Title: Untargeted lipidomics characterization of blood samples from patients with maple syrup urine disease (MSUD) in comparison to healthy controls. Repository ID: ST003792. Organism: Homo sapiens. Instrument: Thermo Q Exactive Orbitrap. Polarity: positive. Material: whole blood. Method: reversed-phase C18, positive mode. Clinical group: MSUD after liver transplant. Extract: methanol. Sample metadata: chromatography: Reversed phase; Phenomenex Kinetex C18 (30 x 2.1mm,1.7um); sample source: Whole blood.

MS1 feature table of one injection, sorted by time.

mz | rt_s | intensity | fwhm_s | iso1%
254.1754 | 7 | 1.1e4 | 4 | -
270.1704 | 7 | 1.1e4 | 5 | -
222.1492 | 7 | 1.0e4 | 5 | -
219.0908 | 7 | 1.0e4 | 4 | -
358.2593 | 7 | 9.1e3 | 3 | -
192.1022 | 7 | 8.5e3 | 5 | -
301.1631 | 7 | 8.2e3 | 6 | -
265.1786 | 7 | 7.2e3 | 3 | -
210.1493 | 7 | 6.8e3 | 5 | -
251.0006 | 8 | 8.8e3 | 5 | -
626.2351 | 8 | 8.1e3 | 3 | -
172.9760 | 9 | 1.0e4 | 5 | -
288.2174 | 9 | 7.5e3 | 3 | -
249.1853 | 9 | 7.9e3 | 5 | -
285.1695 | 9 | 6.9e3 | 3 | -
158.9224 | 14 | 3.2e5 | 6 | -
164.9305 | 14 | 3.2e5 | 6 | -
246.9176 | 14 | 3.0e5 | 7 | -
142.9485 | 14 | 2.1e5 | 6 | -
430.9748 | 14 | 1.5e5 | 7 | -
548.7870 | 16 | 3.1e5 | 5 | -
464.7865 | 16 | 2.9e5 | 5 | -
540.8838 | 16 | 2.9e5 | 7 | -
198.8763 | 16 | 2.9e5 | 9 | -
216.0151 | 16 | 2.8e5 | 6 | -
127.8584 | 16 | 2.7e5 | 6 | -
195.9776 | 16 | 2.6e5 | 6 | -
208.9730 | 16 | 2.5e5 | 6 | -
326.9051 | 16 | 2.4e5 | 9 | -
257.9932 | 16 | 2.4e5 | 5 | -
168.9492 | 16 | 1.8e5 | 6 | -
364.8608 | 16 | 1.6e5 | 7 | -
526.9124 | 17 | 3.1e5 | 7 | -
406.8272 | 17 | 3.1e5 | 6 | -
510.9390 | 17 | 3.1e5 | 5 | -
736.8373 | 17 | 3.1e5 | 5 | -
403.9681 | 17 | 3.0e5 | 5 | -
726.9355 | 17 | 2.9e5 | 6 | -
638.8613 | 17 | 2.7e5 | 5 | -
446.9482 | 17 | 2.6e5 | 9 | -
